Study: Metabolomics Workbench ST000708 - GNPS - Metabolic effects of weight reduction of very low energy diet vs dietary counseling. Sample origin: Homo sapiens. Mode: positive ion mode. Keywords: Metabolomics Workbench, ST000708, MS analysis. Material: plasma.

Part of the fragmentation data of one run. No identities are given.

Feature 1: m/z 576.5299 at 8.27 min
57.071;3, 102.128;5, 133.090;1
363.170;5, 447.252;4, 559.351;7
559.387;24, 576.535;100

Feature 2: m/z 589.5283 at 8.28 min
59.063;33, 199.110;4, 589.529;100

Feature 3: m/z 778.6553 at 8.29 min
473.325;6, 479.374;43, 481.380;8
493.392;14, 505.390;10, 507.404;5
575.495;4, 589.525;6, 603.542;18
701.583;4, 743.605;6, 743.629;20
761.628;5, 778.649;100

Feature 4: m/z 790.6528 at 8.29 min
184.073;2, 265.243;1, 491.374;20
493.389;21, 517.387;22, 519.412;2
575.499;12, 601.511;11, 603.538;2
605.536;2, 605.555;7, 772.620;1
773.623;6, 790.648;100

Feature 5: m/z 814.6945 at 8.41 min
184.072;16, 264.270;13, 532.420;15
534.431;10, 579.534;11, 616.625;10
616.648;17, 629.556;19, 634.644;34
745.512;38, 747.472;12, 747.494;13
763.519;20, 796.690;100

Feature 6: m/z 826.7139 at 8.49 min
467.371;62, 493.388;100, 495.403;4
577.518;57, 791.674;40, 808.671;4
808.708;10

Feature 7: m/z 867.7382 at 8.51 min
59.063;2, 88.108;1, 550.408;4
576.495;1, 836.670;4, 836.701;5
867.731;100

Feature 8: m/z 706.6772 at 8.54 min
59.067;10, 523.471;7, 629.521;12
629.562;5, 706.684;100

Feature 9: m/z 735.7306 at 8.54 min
88.114;23, 184.101;1, 264.262;2
579.514;3, 612.591;4, 630.594;9
630.631;9, 648.634;3, 676.119;2
735.729;100

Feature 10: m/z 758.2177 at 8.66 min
147.065;2, 184.073;1, 207.033;2
221.085;3, 266.998;1, 281.051;18
295.104;1, 326.966;1, 341.017;8
355.069;5, 415.038;5, 429.089;9
503.105;13, 758.222;100

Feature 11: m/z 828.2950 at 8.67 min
88.113;56, 243.088;16, 313.289;3
351.136;3, 407.185;6, 495.396;23
576.509;7, 646.459;7, 648.680;5
658.600;10, 658.653;8, 733.496;19
819.627;3, 828.306;100

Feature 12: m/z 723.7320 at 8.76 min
88.113;43, 249.254;17, 370.348;13
551.330;16, 558.868;7, 603.535;17
607.371;7, 608.580;18, 618.615;18
636.634;7, 663.439;46, 663.463;13
706.495;47, 723.729;100

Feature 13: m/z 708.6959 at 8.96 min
59.063;10, 409.332;33, 411.348;21
435.346;26, 437.362;4, 463.376;3
493.425;3, 521.451;3, 575.502;32
603.530;18, 632.639;4, 673.607;6
706.434;3, 708.697;100

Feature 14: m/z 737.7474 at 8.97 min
88.113;20, 179.001;4, 264.269;3
431.280;4, 432.283;5, 579.538;5
632.619;7, 632.640;7, 650.642;10
684.578;4, 702.577;22, 720.513;3
720.531;4, 737.750;100

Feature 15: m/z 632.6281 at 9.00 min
236.239;3, 264.270;32, 265.251;3
275.204;2, 276.202;3, 282.277;4
293.212;28, 294.214;23, 333.229;2
359.257;2, 597.540;3, 614.604;7
630.518;8, 632.629;100

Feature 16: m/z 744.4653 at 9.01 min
184.073;5, 216.897;5, 272.925;25
423.381;7, 597.519;6, 599.500;100
600.507;12, 603.519;10, 603.554;7
609.177;7, 609.203;11, 617.505;5
629.553;4, 744.466;92

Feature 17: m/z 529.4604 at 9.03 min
85.103;1, 88.115;1, 102.135;2
161.098;1, 203.104;2, 219.181;7
231.166;1, 235.169;11, 259.169;2
409.241;2, 417.339;2, 473.385;2
487.450;16, 529.461;100

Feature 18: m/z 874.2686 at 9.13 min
59.063;4, 575.488;3, 577.490;2
589.487;5, 601.510;2, 602.516;3
618.517;3, 689.643;34, 792.396;2
807.478;2, 839.706;2, 857.723;4
857.741;2, 874.265;100

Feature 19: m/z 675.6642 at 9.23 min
360.352;56, 640.627;100, 658.637;6
675.664;21

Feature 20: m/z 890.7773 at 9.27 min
261.218;4, 573.486;18, 575.505;7
577.515;11, 599.502;20, 601.520;4
837.743;5, 855.740;100, 873.738;4
890.772;57

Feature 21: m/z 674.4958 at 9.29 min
359.346;16, 639.622;100

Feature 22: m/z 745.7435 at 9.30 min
88.079;2, 88.114;48, 604.537;9
641.607;2, 685.628;4, 745.745;100

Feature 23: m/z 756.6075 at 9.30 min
337.242;18, 397.289;1, 416.311;1
696.581;34, 756.603;100

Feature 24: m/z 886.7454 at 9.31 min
573.460;4, 573.491;10, 575.500;8
577.517;5, 587.450;16, 589.475;16
601.518;9, 613.489;21, 615.474;6
615.531;4, 617.516;10, 869.713;37
869.749;14, 886.737;100

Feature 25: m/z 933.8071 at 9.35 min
88.113;6, 293.209;19, 294.213;10
605.554;23, 606.553;52, 631.495;54
632.495;100, 632.555;3, 633.511;43
634.510;73, 660.526;7, 898.766;7
916.771;38

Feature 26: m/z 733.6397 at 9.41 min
59.062;8, 88.113;2, 185.077;1
489.394;4, 547.417;4, 547.452;17
547.468;5, 731.315;5, 733.646;100

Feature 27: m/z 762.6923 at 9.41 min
88.113;77, 463.384;18, 465.393;73
467.416;33, 489.389;97, 491.410;38
517.431;45, 519.440;21, 521.460;19
547.472;64, 575.504;100, 576.503;89
603.540;26, 745.629;41

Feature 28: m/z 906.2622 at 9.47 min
207.031;1, 221.083;3, 267.002;1
281.048;3, 341.018;4, 355.068;12
429.087;14, 489.050;1, 503.111;2
579.528;1, 633.512;1, 651.145;1
871.749;1, 906.254;100

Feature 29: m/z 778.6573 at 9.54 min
193.016;5, 221.048;20, 237.043;4
461.294;8, 473.329;29, 489.320;4
725.598;4, 743.620;100, 761.623;8
778.659;93

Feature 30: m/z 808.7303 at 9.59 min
88.113;38, 505.308;16, 509.378;16
523.468;17, 549.484;23, 551.496;45
577.515;100, 605.552;16, 757.556;11
757.594;29, 773.608;51, 773.663;10
791.633;34, 791.678;10

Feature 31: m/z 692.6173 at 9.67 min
161.096;22, 203.106;20, 217.156;4
219.104;6, 259.172;5, 275.163;6
276.172;7, 473.397;42, 529.459;100
530.460;4, 545.450;19, 546.470;9
577.510;4, 692.617;20

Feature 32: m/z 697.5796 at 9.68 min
241.085;6, 242.090;5, 243.134;5
348.299;15, 353.212;4, 354.209;7
477.415;5, 511.376;31, 568.445;23
569.452;16, 624.500;26, 638.147;7
680.566;6, 697.573;100

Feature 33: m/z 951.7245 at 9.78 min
682.515;9, 751.576;3, 766.612;16
793.588;5, 794.605;7, 795.611;71
797.638;4, 805.640;5, 806.642;14
807.641;3, 808.679;2, 851.634;19
905.716;17, 951.731;100

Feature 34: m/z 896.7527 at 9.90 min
467.372;19, 477.394;10, 478.399;3
551.503;27, 577.510;3, 598.490;5
599.493;7, 600.502;4, 601.505;4
711.637;4, 740.640;5, 751.664;10
879.733;6, 896.755;100

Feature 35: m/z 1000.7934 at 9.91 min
88.110;1, 465.395;3, 493.396;1
495.417;5, 511.394;3, 603.526;3
701.546;1, 701.577;6, 797.681;4
842.653;5, 899.670;1, 918.697;2
919.604;2, 1000.805;100

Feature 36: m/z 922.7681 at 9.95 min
467.372;16, 477.392;4, 479.407;3
493.386;16, 503.408;7, 575.498;3
577.517;30, 653.552;6, 722.627;3
737.649;11, 765.643;4, 766.653;11
777.683;11, 922.769;100

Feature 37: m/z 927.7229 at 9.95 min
461.360;3, 658.511;7, 727.585;7
740.588;4, 742.605;14, 769.595;5
770.595;6, 771.607;79, 781.632;8
782.638;16, 783.646;6, 827.631;27
881.721;19, 927.723;100

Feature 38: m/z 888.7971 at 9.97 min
88.113;14, 339.293;3, 575.501;10
577.515;100, 601.510;5, 603.541;8
615.501;3, 871.730;22

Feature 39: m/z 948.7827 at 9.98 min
465.393;3, 491.374;3, 493.388;23
503.408;9, 505.423;4, 601.518;4
603.533;25, 679.572;4, 763.666;8
785.668;4, 791.661;3, 792.670;8
803.694;11, 948.784;100

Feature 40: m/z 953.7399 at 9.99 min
487.376;3, 684.526;9, 753.596;6
766.609;6, 768.620;17, 795.610;7
796.612;6, 797.623;76, 807.639;8
808.655;17, 809.661;6, 853.650;28
907.733;21, 953.740;100

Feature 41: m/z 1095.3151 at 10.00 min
59.063;4, 506.399;3, 849.693;3
925.708;2, 1035.209;1, 1095.323;100

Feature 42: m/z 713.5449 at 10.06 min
197.081;16, 439.380;6, 461.406;4
468.413;6, 681.507;6, 713.546;100

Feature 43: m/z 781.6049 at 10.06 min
197.083;15, 480.408;14, 495.444;20
507.430;18, 508.430;17, 508.452;21
521.472;12, 523.477;32, 524.478;41
551.495;52, 552.501;51, 566.523;11
580.542;13, 781.616;100

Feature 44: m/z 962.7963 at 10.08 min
601.533;3, 617.553;6, 641.493;3
774.651;3, 877.721;37, 902.723;7
902.755;6, 904.727;7, 927.785;10
927.879;6, 945.759;3, 945.799;7
945.824;3, 962.808;100

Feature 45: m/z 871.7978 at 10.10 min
571.471;10, 572.472;21, 573.486;43
574.489;84, 575.502;48, 576.505;92
597.484;38, 598.489;86, 599.500;8
600.502;20, 602.520;8, 626.517;9
836.718;12, 854.728;100

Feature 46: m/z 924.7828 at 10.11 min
439.377;3, 463.375;3, 467.372;15
483.366;6, 491.370;3, 493.386;14
509.382;10, 577.516;28, 593.512;2
653.556;5, 737.649;7, 748.639;3
766.647;4, 924.782;100

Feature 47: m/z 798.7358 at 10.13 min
149.019;31, 391.282;100, 496.433;18
498.454;25, 499.445;25, 523.458;38
524.476;66, 525.474;72, 525.494;22
550.491;21, 552.492;41, 553.500;51
554.521;39, 581.520;35

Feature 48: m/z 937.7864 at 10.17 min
59.062;3, 852.709;100, 937.787;94

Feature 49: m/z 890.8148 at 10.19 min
88.113;15, 575.508;1, 577.515;2
579.527;4, 579.561;1, 603.524;2
873.747;2, 888.025;1, 890.805;100

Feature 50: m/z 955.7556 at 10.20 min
100.112;3, 686.545;2, 755.610;2
768.617;3, 770.633;4, 797.621;5
798.632;2, 799.637;27, 810.663;6
811.666;1, 813.610;2, 855.669;8
909.741;11, 955.751;100

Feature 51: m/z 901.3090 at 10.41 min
578.518;4, 579.522;5, 601.516;84
602.519;100, 603.534;36, 604.534;40
883.772;5, 884.775;17

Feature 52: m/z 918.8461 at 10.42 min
88.113;20, 612.877;8, 613.889;100
614.893;85, 615.895;4, 918.842;79

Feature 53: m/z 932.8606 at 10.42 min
100.111;1, 102.128;29, 929.737;2
932.855;100

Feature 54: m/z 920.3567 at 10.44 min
613.890;22, 614.893;53, 615.897;60
616.898;4, 920.352;100

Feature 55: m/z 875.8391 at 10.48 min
552.508;6, 573.488;8, 574.491;15
575.503;62, 576.506;96, 577.518;57
578.522;91, 580.538;9, 601.519;56
602.522;100, 603.534;7, 604.538;15
840.753;7, 858.762;36

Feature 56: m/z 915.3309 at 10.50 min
609.865;5, 610.872;43, 611.878;45
612.885;28, 613.891;11, 614.894;2
915.331;100

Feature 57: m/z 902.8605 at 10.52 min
578.521;12, 579.524;12, 599.502;9
600.506;30, 601.512;56, 602.521;78
603.526;100, 604.536;68, 605.540;76
607.556;10, 628.537;13, 629.540;18
867.766;9, 885.780;62

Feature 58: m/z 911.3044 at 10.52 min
605.552;2, 606.849;10, 607.856;16
608.862;17, 609.869;10, 610.876;7
611.875;5, 612.874;3, 612.913;2
613.881;2, 829.726;3, 848.563;2
908.412;1, 911.305;100

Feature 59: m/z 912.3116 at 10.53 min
565.517;6, 591.533;20, 607.852;17
608.859;22, 609.867;19, 610.869;15
611.504;5, 611.876;11, 612.889;4
613.517;3, 625.521;8, 639.534;4
895.772;7, 912.313;100

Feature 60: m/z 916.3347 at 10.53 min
610.870;3, 611.878;40, 612.884;35
613.891;13, 614.896;2, 616.538;1
916.339;100

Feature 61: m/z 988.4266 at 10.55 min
88.112;9, 689.593;3, 689.614;6
715.612;7, 715.655;8, 829.695;3
830.722;15, 830.746;11, 903.870;3
905.755;7, 906.762;73, 953.597;4
971.867;12, 988.438;100

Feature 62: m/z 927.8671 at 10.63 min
203.179;8, 269.226;8, 287.236;12
339.289;7, 341.305;7, 580.533;10
605.549;56, 606.552;100, 625.518;21
626.521;46, 627.532;16, 628.536;36
654.553;14, 910.792;42

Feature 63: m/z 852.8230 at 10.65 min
549.484;3, 550.488;10, 551.500;30
552.506;53, 553.508;57, 577.518;22
578.521;79, 579.525;100, 580.536;6
581.539;7, 606.549;3, 607.557;7

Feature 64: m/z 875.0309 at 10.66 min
551.489;3, 575.501;100, 577.519;100
578.522;3, 579.511;4, 601.516;70
603.528;13, 839.745;4, 857.748;11
857.793;13

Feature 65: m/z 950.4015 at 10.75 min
601.493;5, 612.880;2, 613.868;5
613.891;17, 644.922;6, 644.945;9
645.943;39, 645.977;11, 865.741;6
865.754;6, 890.753;6, 890.768;4
933.785;32, 950.404;100

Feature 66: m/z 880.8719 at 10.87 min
551.495;13, 577.516;22, 578.519;78
579.525;100, 580.535;71, 581.539;76
605.547;14, 606.551;55, 607.557;80

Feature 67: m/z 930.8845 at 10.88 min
575.499;12, 577.510;6, 601.514;23
603.531;62, 605.547;22, 629.546;45
631.561;100, 633.577;44, 657.577;16
913.815;17

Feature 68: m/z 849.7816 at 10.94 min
549.519;6, 563.495;5, 576.516;6
577.517;9, 578.520;23, 579.534;100
579.589;5, 591.536;3, 592.534;11
849.791;80

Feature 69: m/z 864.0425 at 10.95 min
563.537;37, 564.542;68, 577.517;11
578.522;20, 589.554;45, 590.557;100
604.537;4, 605.540;3, 606.540;3
846.796;27

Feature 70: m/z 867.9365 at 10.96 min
579.532;71, 580.535;100

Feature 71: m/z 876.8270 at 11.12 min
563.537;7, 575.522;10, 577.543;60
579.562;12, 589.554;6, 591.559;9
603.557;38, 859.798;7, 876.814;100

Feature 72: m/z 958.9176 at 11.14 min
573.487;4, 575.499;34, 577.518;7
601.517;74, 603.531;23, 605.548;3
629.548;5, 631.566;4, 657.578;20
659.596;97, 661.610;100, 685.605;38
687.625;7, 941.853;24

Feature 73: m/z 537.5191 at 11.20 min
57.040;1, 57.074;2, 71.089;2
85.101;2, 281.052;1, 282.278;1
477.254;1, 535.659;1, 535.819;1
537.522;100

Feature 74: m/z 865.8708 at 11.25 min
563.538;7, 564.545;13, 565.552;21
566.554;50, 577.517;8, 578.525;14
580.535;3, 591.566;44, 592.573;100
848.813;18

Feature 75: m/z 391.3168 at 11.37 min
71.087;3, 149.024;100, 167.034;12
279.159;7

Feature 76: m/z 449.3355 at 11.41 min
59.063;45, 350.352;2, 449.341;100

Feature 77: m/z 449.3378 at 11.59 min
59.063;51, 102.129;2, 337.161;2
366.201;3, 367.164;2, 449.343;100

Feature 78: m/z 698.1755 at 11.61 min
521.140;11, 594.169;14, 638.157;100
656.168;6, 698.178;45

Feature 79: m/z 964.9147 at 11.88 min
551.501;3, 579.532;27, 607.565;1
663.628;31, 691.658;27, 964.923;100

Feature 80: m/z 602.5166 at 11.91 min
88.113;42, 212.119;5, 385.322;2
440.378;4, 520.258;1, 525.216;9
542.264;2, 542.786;2, 542.919;1
602.514;100

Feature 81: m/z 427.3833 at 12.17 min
88.113;12, 102.129;8, 121.103;4
139.114;19, 185.116;100, 262.969;8
262.982;3, 315.259;7, 324.322;9
344.981;34, 345.233;7, 410.269;8

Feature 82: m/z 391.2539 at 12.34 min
149.024;100, 167.034;12, 279.159;7

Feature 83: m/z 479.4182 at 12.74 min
88.113;100, 89.116;23

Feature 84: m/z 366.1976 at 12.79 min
88.113;50, 201.047;12, 223.108;7
279.093;100, 282.179;5, 349.245;5
349.315;3, 366.200;32

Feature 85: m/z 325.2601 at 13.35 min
88.113;94, 127.089;22, 139.014;10
181.059;8, 208.168;27, 222.976;46
223.109;33, 264.957;8, 264.987;100
265.168;7, 265.991;13, 266.985;10
283.172;23, 308.259;11

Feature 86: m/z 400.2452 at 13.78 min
88.113;100, 102.128;3, 256.970;4
257.969;4, 271.154;9, 339.937;4
339.972;21, 383.280;13, 400.248;52

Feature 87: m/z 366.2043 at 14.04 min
88.114;50, 201.046;11, 223.110;6
279.093;100, 282.180;5, 366.202;47

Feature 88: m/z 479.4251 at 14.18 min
88.113;100, 89.116;24

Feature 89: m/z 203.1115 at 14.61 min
60.048;8, 82.999;100, 101.009;72
101.951;43, 102.093;34, 102.128;35
111.003;6, 143.032;9, 143.055;82
161.098;5, 161.967;9, 162.012;5
186.116;7, 203.110;39

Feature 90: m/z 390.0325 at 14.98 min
128.953;22, 222.966;16, 252.907;17
256.960;46, 263.017;22, 264.018;27
271.938;18, 294.919;42, 304.966;100
329.866;37, 329.981;35, 346.024;58
348.999;15, 355.287;62

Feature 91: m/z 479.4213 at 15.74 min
88.113;100, 89.116;23
